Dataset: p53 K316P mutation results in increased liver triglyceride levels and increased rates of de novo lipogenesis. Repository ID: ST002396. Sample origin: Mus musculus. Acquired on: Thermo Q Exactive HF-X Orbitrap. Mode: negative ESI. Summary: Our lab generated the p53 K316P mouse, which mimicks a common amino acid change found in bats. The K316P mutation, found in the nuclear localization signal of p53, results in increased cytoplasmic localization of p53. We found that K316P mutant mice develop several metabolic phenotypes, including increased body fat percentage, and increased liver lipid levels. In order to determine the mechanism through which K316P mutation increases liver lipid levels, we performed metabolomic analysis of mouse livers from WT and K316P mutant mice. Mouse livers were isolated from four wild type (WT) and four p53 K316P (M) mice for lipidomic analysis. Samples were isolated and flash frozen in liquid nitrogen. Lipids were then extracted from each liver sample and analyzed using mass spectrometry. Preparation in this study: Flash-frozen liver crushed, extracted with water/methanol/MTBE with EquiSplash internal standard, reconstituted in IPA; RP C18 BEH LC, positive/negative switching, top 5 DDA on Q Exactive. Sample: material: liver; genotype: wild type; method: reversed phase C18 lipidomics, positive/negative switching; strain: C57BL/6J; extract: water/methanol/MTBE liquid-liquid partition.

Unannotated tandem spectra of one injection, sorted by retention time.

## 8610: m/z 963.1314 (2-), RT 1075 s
(148.618, 54.4)
(149.844, 65.2)
(210.018, 100.0)
(268.467, 52.1)
(1904.877, 64.0)

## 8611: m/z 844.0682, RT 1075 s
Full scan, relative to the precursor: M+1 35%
(61.003, 100.0)
(162.052, 51.6)
(219.892, 70.2)
(266.812, 51.7)
(340.026, 58.3)

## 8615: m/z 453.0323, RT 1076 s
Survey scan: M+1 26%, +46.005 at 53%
(98.975, 7.1)
(124.056, 6.9)
(135.848, 6.4)
(143.010, 24.7)
(211.015, 8.1)
(213.014, 50.1)
(234.992, 6.6)
(322.755, 6.7)
(453.033, 100.0)

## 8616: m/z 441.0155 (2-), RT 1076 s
(85.879, 6.1)
(184.210, 6.8)
(215.648, 19.4)
(215.686, 6.4)
(243.090, 7.0)
(294.052, 5.9)
(295.200, 6.7)
(302.290, 5.9)
(400.978, 8.2)
(441.016, 100.0)

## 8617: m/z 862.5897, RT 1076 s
(92.067, 28.7)
(135.034, 31.1)
(218.921, 100.0)

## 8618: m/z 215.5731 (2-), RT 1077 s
(60.959, 39.1)
(60.962, 35.9)
(86.220, 30.5)
(121.807, 28.2)
(125.872, 100.0)
(153.127, 30.6)
(166.992, 34.9)
(194.986, 63.8)
(211.254, 25.8)

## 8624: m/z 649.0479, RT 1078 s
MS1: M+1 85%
(75.985, 12.9)
(78.051, 10.8)
(89.108, 13.0)
(218.925, 21.6)
(312.302, 13.8)
(435.022, 27.7)
(649.045, 100.0)

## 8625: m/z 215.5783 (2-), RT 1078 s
(60.722, 32.2)
(108.022, 29.7)
(125.872, 100.0)
(134.594, 28.2)
(154.312, 25.6)
(157.862, 30.6)
(166.993, 29.8)
(194.987, 66.0)
(201.955, 24.9)
(217.139, 96.9)

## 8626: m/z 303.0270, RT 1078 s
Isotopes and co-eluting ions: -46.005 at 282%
(64.081, 11.9)
(214.971, 14.5)
(216.989, 27.4)
(217.132, 56.7)
(257.021, 100.0)
(282.981, 28.3)

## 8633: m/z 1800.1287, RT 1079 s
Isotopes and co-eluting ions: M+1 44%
(178.877, 82.9)
(184.321, 86.3)
(289.654, 93.6)
(359.222, 96.0)
(537.653, 100.0)
(708.854, 93.8)

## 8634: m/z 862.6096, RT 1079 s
(61.001, 58.9)
(61.004, 100.0)
(196.878, 46.6)
(213.014, 85.5)
(457.846, 52.3)
(712.770, 56.7)
(758.502, 48.9)
(825.834, 54.3)

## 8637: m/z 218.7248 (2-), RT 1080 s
(53.503, 24.8)
(53.542, 27.6)
(60.655, 33.5)
(118.189, 23.9)
(170.987, 44.2)
(178.992, 33.7)
(198.982, 100.0)
(199.000, 60.1)
(200.659, 24.5)
(225.729, 26.4)

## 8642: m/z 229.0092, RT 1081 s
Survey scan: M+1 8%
(229.009, 100.0)

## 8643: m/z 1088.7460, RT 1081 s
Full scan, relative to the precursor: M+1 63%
(101.070, 33.9)
(143.119, 45.2)
(155.082, 78.3)
(157.134, 32.7)
(186.124, 53.5)
(197.129, 100.0)
(256.203, 58.3)
(383.087, 30.8)
(705.133, 35.8)
(1088.747, 46.4)

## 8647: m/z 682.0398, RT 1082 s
(61.001, 43.5)
(80.918, 30.6)
(191.224, 33.5)
(213.015, 43.3)
(300.279, 45.6)
(309.901, 35.2)
(372.332, 39.5)
(453.030, 100.0)
(510.083, 43.1)
(682.040, 74.7)

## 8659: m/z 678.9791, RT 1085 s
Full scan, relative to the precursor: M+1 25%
(61.001, 26.7)
(61.004, 11.3)
(77.058, 11.0)
(166.992, 100.0)
(203.083, 12.4)
(221.184, 14.0)
(314.986, 21.0)

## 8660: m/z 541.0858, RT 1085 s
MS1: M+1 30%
(116.012, 8.4)
(134.970, 7.9)
(213.014, 77.1)
(251.046, 8.2)
(302.232, 12.1)
(302.350, 8.9)
(434.310, 8.4)
(497.095, 100.0)

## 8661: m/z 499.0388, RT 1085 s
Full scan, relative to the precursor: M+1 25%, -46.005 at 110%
(55.472, 15.4)
(56.320, 15.6)
(60.880, 33.1)
(95.659, 16.2)
(146.543, 16.5)
(215.287, 100.0)
(237.410, 17.0)
(453.030, 99.6)

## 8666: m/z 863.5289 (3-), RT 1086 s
(217.325, 100.0)
(435.025, 86.8)

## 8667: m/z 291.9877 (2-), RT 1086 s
(60.657, 4.5)
(99.943, 4.1)
(218.830, 11.4)
(228.025, 100.0)
(291.987, 99.2)

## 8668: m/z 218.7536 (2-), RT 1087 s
(60.654, 29.3)
(71.209, 27.0)
(118.664, 25.8)
(132.990, 39.1)
(170.987, 49.2)
(178.992, 41.5)
(196.993, 28.8)
(198.982, 100.0)
(199.000, 38.9)
(208.430, 25.6)

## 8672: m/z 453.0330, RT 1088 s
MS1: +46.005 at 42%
(50.053, 8.8)
(69.877, 7.7)
(71.004, 8.2)
(143.010, 30.6)
(213.014, 53.9)
(256.997, 8.6)
(453.033, 100.0)

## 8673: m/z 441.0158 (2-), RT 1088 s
(53.824, 6.7)
(60.960, 13.1)
(66.187, 6.3)
(108.098, 6.5)
(214.911, 14.2)
(214.938, 43.0)
(231.043, 6.7)
(302.235, 14.0)
(355.637, 6.2)
(441.016, 100.0)

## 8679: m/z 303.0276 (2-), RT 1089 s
(69.598, 11.3)
(136.362, 11.4)
(150.220, 11.6)
(173.402, 12.8)
(218.916, 33.9)
(257.022, 100.0)
(282.978, 13.6)
(320.247, 11.9)

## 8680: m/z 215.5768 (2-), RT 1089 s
(60.872, 13.3)
(61.005, 30.0)
(72.359, 13.9)
(75.464, 14.5)
(125.872, 100.0)
(157.863, 47.4)
(158.394, 14.6)
(166.992, 24.0)
(194.988, 31.3)
(202.240, 14.6)

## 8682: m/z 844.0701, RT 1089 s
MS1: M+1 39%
(66.581, 46.4)
(302.193, 100.0)

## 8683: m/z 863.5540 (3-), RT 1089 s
(435.023, 100.0)

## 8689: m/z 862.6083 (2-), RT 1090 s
(61.003, 100.0)
(90.976, 47.1)
(122.240, 41.1)
(166.637, 44.4)
(178.244, 47.4)
(517.695, 50.3)
(600.472, 44.8)
(751.598, 45.1)
(814.672, 50.0)
(826.689, 48.6)

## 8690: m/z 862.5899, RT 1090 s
(61.002, 93.2)
(213.015, 89.5)
(221.953, 40.7)
(302.190, 100.0)
(552.554, 42.3)
(818.804, 45.0)

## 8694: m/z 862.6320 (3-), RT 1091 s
(302.187, 100.0)
(847.122, 62.6)
(2459.078, 80.9)

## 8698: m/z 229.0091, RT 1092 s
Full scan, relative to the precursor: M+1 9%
(229.009, 100.0)

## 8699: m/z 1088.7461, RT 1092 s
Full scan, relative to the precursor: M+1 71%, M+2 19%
(110.008, 43.1)
(143.118, 80.1)
(144.103, 49.2)
(155.082, 78.6)
(197.129, 100.0)
(303.344, 47.3)
(312.112, 38.6)
(847.919, 38.9)
(893.619, 41.5)
(1070.449, 51.6)

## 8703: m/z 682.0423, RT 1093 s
(61.001, 65.2)
(110.117, 26.7)
(213.014, 49.5)
(278.145, 26.8)
(402.215, 29.0)
(453.035, 100.0)
(635.644, 33.5)
(682.044, 55.6)

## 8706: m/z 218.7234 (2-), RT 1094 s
(57.434, 24.9)
(78.338, 21.7)
(105.126, 24.5)
(154.991, 27.3)
(155.491, 25.1)
(170.986, 29.6)
(180.487, 23.5)
(190.988, 32.1)
(198.982, 100.0)
(199.000, 40.5)

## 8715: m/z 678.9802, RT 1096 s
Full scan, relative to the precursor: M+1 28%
(60.920, 20.0)
(62.002, 11.8)
(166.991, 82.2)
(188.142, 12.3)
(215.077, 100.0)
(270.338, 12.3)

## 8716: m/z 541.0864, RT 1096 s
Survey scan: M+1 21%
(79.903, 11.1)
(155.878, 10.3)
(195.023, 14.5)
(213.014, 68.7)
(225.762, 9.8)
(497.099, 100.0)

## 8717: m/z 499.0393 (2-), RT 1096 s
(60.707, 34.5)
(66.562, 17.8)
(77.617, 20.7)
(93.789, 20.4)
(109.131, 20.8)
(146.308, 24.3)
(172.837, 21.3)
(217.423, 68.0)
(222.629, 20.5)
(453.036, 100.0)

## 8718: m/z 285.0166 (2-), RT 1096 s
(59.554, 9.0)
(60.706, 14.1)
(86.760, 9.1)
(177.849, 8.9)
(195.709, 9.9)
(216.990, 11.4)
(217.423, 36.2)
(244.984, 11.5)
(257.022, 100.0)
(264.990, 20.9)

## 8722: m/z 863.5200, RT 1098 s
(63.891, 37.9)
(63.940, 36.1)
(138.094, 40.5)
(196.773, 46.4)
(213.014, 100.0)
(218.835, 91.0)
(366.815, 49.8)
(484.734, 44.0)
(701.977, 47.7)
(753.167, 43.0)

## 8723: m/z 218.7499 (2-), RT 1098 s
(77.382, 30.4)
(99.435, 22.7)
(159.236, 24.0)
(170.987, 33.9)
(178.992, 29.3)
(183.531, 24.4)
(198.982, 100.0)

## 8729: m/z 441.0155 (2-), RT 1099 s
(50.429, 5.6)
(50.603, 5.8)
(51.854, 5.9)
(60.841, 12.3)
(77.622, 6.1)
(215.580, 44.2)
(284.034, 6.6)
(302.194, 6.7)
(403.234, 6.3)
(441.016, 100.0)

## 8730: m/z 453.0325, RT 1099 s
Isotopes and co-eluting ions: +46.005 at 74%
(66.095, 8.3)
(143.010, 27.2)
(159.920, 9.4)
(213.013, 50.6)
(218.910, 25.0)
(263.115, 9.8)
(453.035, 100.0)

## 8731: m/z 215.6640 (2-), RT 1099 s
(53.354, 12.8)
(60.652, 13.9)
(115.426, 14.2)
(122.894, 17.6)
(125.872, 100.0)
(157.862, 27.5)
(166.992, 23.6)
(194.987, 23.9)
(218.898, 27.8)
(218.917, 13.0)

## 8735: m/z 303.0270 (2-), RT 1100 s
(51.883, 10.1)
(61.005, 29.4)
(63.689, 9.9)
(69.218, 11.1)
(73.722, 10.6)
(78.554, 10.3)
(94.976, 10.5)
(254.987, 10.7)
(257.021, 100.0)
(282.981, 19.0)

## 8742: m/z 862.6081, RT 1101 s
(61.000, 76.0)
(61.003, 95.3)
(61.915, 55.2)
(140.870, 67.8)
(141.884, 66.7)
(159.132, 64.7)
(202.145, 57.2)
(213.014, 100.0)
(342.795, 71.4)
(449.303, 57.6)

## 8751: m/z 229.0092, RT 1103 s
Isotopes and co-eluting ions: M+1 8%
(229.009, 100.0)

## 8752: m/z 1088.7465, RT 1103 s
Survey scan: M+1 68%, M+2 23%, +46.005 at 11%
(101.071, 39.3)
(143.118, 58.0)
(155.082, 62.5)
(186.125, 33.3)
(197.129, 100.0)
(256.204, 42.1)
(310.212, 34.8)
(713.933, 28.5)

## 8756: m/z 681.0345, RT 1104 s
(61.002, 89.8)
(282.127, 39.7)
(461.076, 40.5)
(498.843, 42.5)
(520.882, 60.9)
(681.028, 100.0)

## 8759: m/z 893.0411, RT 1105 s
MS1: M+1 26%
(175.838, 88.0)
(256.941, 100.0)
(302.053, 79.5)
(302.308, 91.8)
(338.862, 80.5)
(445.490, 90.5)
(475.226, 83.6)
(535.159, 93.8)

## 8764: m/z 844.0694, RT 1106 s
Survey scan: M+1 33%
(61.002, 100.0)
(61.552, 50.2)
(68.541, 44.1)
(187.707, 46.3)
(204.698, 46.6)
(520.955, 47.0)

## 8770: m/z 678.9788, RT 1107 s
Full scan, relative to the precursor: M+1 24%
(77.036, 14.9)
(103.053, 17.1)
(131.843, 21.0)
(166.992, 100.0)
(487.307, 16.1)
(678.985, 35.3)

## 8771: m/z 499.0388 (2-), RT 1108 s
(61.005, 22.2)
(77.213, 18.5)
(140.940, 17.8)
(172.380, 18.4)
(196.442, 19.0)
(215.278, 56.1)
(231.270, 17.9)
(263.173, 18.1)
(302.237, 22.0)
(453.033, 100.0)

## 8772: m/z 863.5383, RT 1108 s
(60.920, 17.8)
(60.923, 20.2)
(213.014, 29.1)
(215.084, 100.0)
(218.272, 13.4)
(245.854, 14.6)
(300.678, 13.3)
(335.769, 13.5)
(351.703, 13.2)
(601.790, 14.7)

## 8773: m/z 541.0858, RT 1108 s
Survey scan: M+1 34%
(60.918, 22.1)
(62.086, 12.2)
(107.133, 10.7)
(152.099, 13.2)
(213.014, 73.5)
(215.070, 98.3)
(497.097, 100.0)

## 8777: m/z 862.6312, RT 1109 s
(61.005, 100.0)
(77.026, 44.7)
(213.014, 61.8)
(275.911, 47.7)
(401.319, 52.3)
(485.960, 44.3)
(702.721, 53.3)

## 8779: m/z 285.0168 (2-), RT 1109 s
(50.298, 9.4)
(57.494, 8.2)
(117.281, 8.1)
(135.679, 8.2)
(138.337, 8.0)
(217.425, 32.8)
(244.985, 16.0)
(257.022, 100.0)
(264.364, 8.9)
(264.989, 16.4)

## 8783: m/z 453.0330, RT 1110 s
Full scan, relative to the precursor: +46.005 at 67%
(86.953, 9.9)
(119.972, 9.2)
(128.848, 7.8)
(143.010, 23.7)
(213.013, 52.1)
(417.237, 8.9)
(453.036, 100.0)

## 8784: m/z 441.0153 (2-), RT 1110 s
(51.629, 7.6)
(58.126, 6.8)
(60.133, 6.8)
(60.655, 8.2)
(66.713, 7.3)
(100.659, 7.2)
(218.913, 15.4)
(335.413, 6.4)
(422.269, 6.9)
(441.016, 100.0)

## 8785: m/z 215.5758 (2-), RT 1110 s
(60.652, 28.8)
(80.132, 14.0)
(84.089, 14.3)
(103.091, 15.3)
(122.893, 18.5)
(125.872, 100.0)
(157.862, 42.3)
(194.987, 29.8)
(218.896, 16.5)
(218.917, 31.7)

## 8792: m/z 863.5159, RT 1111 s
(213.014, 100.0)
(218.818, 48.4)
(218.839, 65.5)
(266.063, 37.2)
(577.247, 34.1)
(741.676, 34.3)

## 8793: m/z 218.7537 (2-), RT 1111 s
(52.914, 37.3)
(61.515, 43.1)
(89.023, 50.9)
(114.076, 36.0)
(170.986, 45.4)
(174.243, 35.2)
(178.992, 56.5)
(190.988, 41.1)
(192.307, 33.1)
(198.982, 100.0)

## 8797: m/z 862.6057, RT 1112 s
(67.080, 26.9)
(116.892, 31.3)
(131.873, 30.2)
(185.808, 28.4)
(213.014, 56.3)
(217.904, 100.0)
(326.094, 30.4)
(517.348, 30.4)
(642.042, 28.5)
(671.067, 30.2)

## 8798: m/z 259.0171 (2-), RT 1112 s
(60.684, 2.5)
(119.337, 1.4)
(143.010, 9.9)
(192.989, 2.7)
(195.892, 1.5)
(211.015, 2.7)
(213.014, 27.7)
(217.934, 3.5)
(239.012, 6.2)
(259.017, 100.0)

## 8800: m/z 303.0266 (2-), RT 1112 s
(56.817, 12.3)
(60.959, 34.9)
(214.912, 35.4)
(214.937, 68.8)
(216.989, 14.6)
(257.021, 100.0)
(282.980, 19.2)
(298.595, 11.8)

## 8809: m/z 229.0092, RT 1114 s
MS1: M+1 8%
(229.009, 100.0)

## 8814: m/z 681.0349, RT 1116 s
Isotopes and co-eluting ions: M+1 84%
(61.001, 70.1)
(94.009, 27.7)
(105.911, 34.0)
(114.996, 25.1)
(213.015, 30.0)
(216.906, 33.2)
(537.663, 30.6)
(640.184, 34.6)
(681.035, 100.0)

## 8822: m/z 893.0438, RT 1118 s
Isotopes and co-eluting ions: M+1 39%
(116.004, 23.8)
(214.777, 100.0)
(214.803, 89.2)
(230.088, 25.4)
(278.264, 20.8)
(407.149, 19.8)
(655.085, 23.7)
(821.730, 22.9)

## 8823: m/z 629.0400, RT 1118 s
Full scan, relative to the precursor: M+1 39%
(56.929, 11.4)
(61.005, 20.6)
(93.127, 11.9)
(214.773, 100.0)
(406.285, 11.4)
(629.039, 61.0)

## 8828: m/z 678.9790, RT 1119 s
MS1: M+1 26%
(60.922, 25.2)
(166.992, 84.6)
(215.079, 100.0)
(326.151, 15.5)

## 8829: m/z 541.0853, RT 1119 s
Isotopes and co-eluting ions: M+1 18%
(59.918, 11.1)
(195.024, 18.1)
(213.014, 76.4)
(217.034, 51.3)
(302.233, 14.1)
(349.958, 11.8)
(488.350, 11.2)
(497.097, 100.0)

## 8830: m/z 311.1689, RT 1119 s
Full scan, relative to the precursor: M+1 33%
(60.043, 3.0)
(174.956, 3.5)
(183.012, 9.9)
(217.010, 10.6)
(249.914, 3.2)
(290.987, 5.3)
(311.169, 100.0)

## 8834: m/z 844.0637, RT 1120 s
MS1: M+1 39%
(60.999, 56.3)
(61.002, 95.0)
(226.012, 57.3)
(286.928, 53.0)
(302.238, 100.0)
(575.969, 53.1)
(656.231, 58.7)

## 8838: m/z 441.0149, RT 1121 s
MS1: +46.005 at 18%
(56.049, 6.1)
(72.943, 6.0)
(428.486, 6.6)
(441.017, 100.0)

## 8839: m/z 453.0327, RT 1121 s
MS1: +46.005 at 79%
(62.049, 9.7)
(143.011, 24.2)
(213.014, 43.2)
(307.151, 8.9)
(348.803, 9.9)
(425.021, 9.3)
(453.032, 100.0)

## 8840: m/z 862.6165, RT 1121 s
(61.002, 83.9)
(79.100, 46.1)
(151.032, 60.2)
(168.008, 49.4)
(192.022, 57.9)
(213.014, 61.5)
(302.189, 100.0)
(435.021, 63.6)
(484.456, 56.2)
(792.191, 61.8)

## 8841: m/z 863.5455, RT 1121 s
(61.001, 80.9)
(82.083, 35.2)
(91.031, 42.6)
(206.262, 36.8)
(213.016, 63.0)
(302.236, 100.0)

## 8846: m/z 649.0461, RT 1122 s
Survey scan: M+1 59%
(164.030, 14.5)
(302.194, 14.7)
(402.208, 16.6)
(435.025, 29.1)
(649.047, 100.0)

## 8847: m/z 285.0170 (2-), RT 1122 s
(60.706, 18.0)
(87.845, 9.5)
(112.103, 9.9)
(217.420, 42.8)
(244.984, 18.5)
(257.022, 100.0)
(264.991, 29.9)

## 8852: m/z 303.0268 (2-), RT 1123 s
(60.710, 15.6)
(84.910, 12.2)
(179.880, 11.5)
(200.755, 12.5)
(216.988, 13.7)
(217.302, 25.1)
(217.325, 21.7)
(257.022, 100.0)
(262.991, 15.9)
(282.979, 17.6)

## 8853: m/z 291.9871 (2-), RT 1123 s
(60.710, 4.2)
(61.719, 4.3)
(127.514, 4.9)
(204.693, 4.5)
(217.316, 8.8)
(228.025, 100.0)
(291.987, 87.8)

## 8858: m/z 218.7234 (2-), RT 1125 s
(60.959, 51.6)
(132.990, 30.7)
(157.544, 27.4)
(170.986, 28.7)
(189.843, 23.5)
(190.987, 40.6)
(198.982, 78.1)
(199.000, 26.0)
(214.914, 75.8)
(214.941, 100.0)

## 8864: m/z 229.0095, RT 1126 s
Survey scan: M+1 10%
(229.009, 100.0)

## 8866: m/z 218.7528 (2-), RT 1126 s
(51.396, 29.1)
(60.654, 45.8)
(89.023, 31.8)
(132.989, 36.9)
(154.993, 48.9)
(170.986, 43.1)
(178.992, 33.8)
(190.989, 46.6)
(198.983, 100.0)

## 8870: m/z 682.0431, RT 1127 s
(61.002, 67.1)
(213.013, 46.1)
(309.087, 39.0)
(453.031, 100.0)
(682.038, 57.5)

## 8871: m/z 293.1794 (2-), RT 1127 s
(57.455, 3.5)
(60.709, 4.9)
(96.959, 52.9)
(106.968, 3.7)
(154.640, 3.6)
(193.159, 3.4)
(217.295, 10.8)
(229.028, 5.4)
(252.988, 4.7)
(293.179, 100.0)

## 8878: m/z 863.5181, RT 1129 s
(60.999, 39.3)
(61.003, 78.7)
(78.031, 42.8)
(213.014, 100.0)
(408.706, 44.5)

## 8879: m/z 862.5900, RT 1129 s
(60.999, 64.0)
(61.003, 75.8)
(96.034, 37.3)
(213.013, 58.3)
(302.189, 100.0)
(417.726, 46.7)
(725.920, 44.4)

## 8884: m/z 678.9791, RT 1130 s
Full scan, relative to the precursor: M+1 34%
(60.920, 44.3)
(149.894, 19.0)
(166.992, 93.5)
(215.070, 100.0)
(215.095, 38.5)
(254.984, 17.7)
(314.990, 25.3)
(582.997, 18.8)
(607.626, 17.4)
(678.984, 23.5)

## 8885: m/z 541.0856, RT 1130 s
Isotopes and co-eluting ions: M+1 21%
(196.887, 13.8)
(213.015, 66.3)
(302.236, 22.6)
(316.095, 13.8)
(497.096, 100.0)
(538.307, 14.6)

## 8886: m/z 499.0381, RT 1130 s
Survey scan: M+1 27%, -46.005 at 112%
(93.889, 12.8)
(215.276, 100.0)
(302.232, 16.6)
(453.035, 71.0)

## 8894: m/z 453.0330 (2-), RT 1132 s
(53.729, 9.0)
(60.832, 20.0)
(84.516, 9.9)
(143.010, 27.5)
(174.789, 9.2)
(213.014, 57.8)
(215.654, 35.9)
(215.680, 27.1)
(450.502, 9.8)
(453.034, 100.0)

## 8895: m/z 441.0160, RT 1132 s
(52.972, 6.3)
(218.919, 17.3)
(329.015, 6.0)
(410.121, 6.8)
(441.017, 100.0)

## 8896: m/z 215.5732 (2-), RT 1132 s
(60.652, 25.7)
(122.893, 15.8)
(125.872, 100.0)
(157.862, 41.2)
(166.993, 23.8)
(186.897, 31.1)
(192.268, 15.4)
(194.987, 45.9)
(195.209, 15.1)
(218.901, 39.7)

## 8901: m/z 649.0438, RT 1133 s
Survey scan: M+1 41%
(84.915, 11.4)
(172.106, 11.8)
(418.358, 12.8)
(435.021, 23.7)
(495.047, 13.1)
(547.845, 13.3)
(561.664, 13.2)
(649.047, 100.0)

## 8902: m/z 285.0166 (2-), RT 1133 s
(54.984, 9.0)
(57.443, 9.3)
(60.704, 15.9)
(63.429, 8.2)
(151.679, 9.8)
(216.988, 18.6)
(217.416, 31.2)
(244.983, 15.7)
(257.021, 100.0)
(264.987, 17.5)

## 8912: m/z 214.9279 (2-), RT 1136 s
(60.650, 27.7)
(122.893, 70.1)
(125.872, 100.0)
(166.993, 42.3)
(186.897, 68.4)
(194.987, 63.5)
(197.117, 29.2)
(218.934, 77.0)
(221.743, 25.4)
(222.028, 24.4)

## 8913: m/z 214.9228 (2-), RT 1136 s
(61.010, 39.5)
(64.556, 28.0)
(122.893, 89.3)
(125.872, 84.1)
(128.995, 34.1)
(166.992, 50.2)
(175.000, 32.5)
(186.896, 100.0)
(194.987, 63.0)
(195.006, 37.0)

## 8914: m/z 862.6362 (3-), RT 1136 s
(517.083, 100.0)
(1049.337, 91.3)

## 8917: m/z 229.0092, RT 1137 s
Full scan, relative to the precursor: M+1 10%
(229.009, 100.0)

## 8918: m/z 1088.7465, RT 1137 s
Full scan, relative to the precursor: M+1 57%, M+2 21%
(101.071, 35.3)
(143.118, 32.9)
(144.100, 30.4)
(149.178, 30.9)
(155.081, 59.8)
(197.129, 100.0)
(430.842, 31.9)
(600.956, 31.0)
(991.512, 33.8)
(1088.745, 46.1)
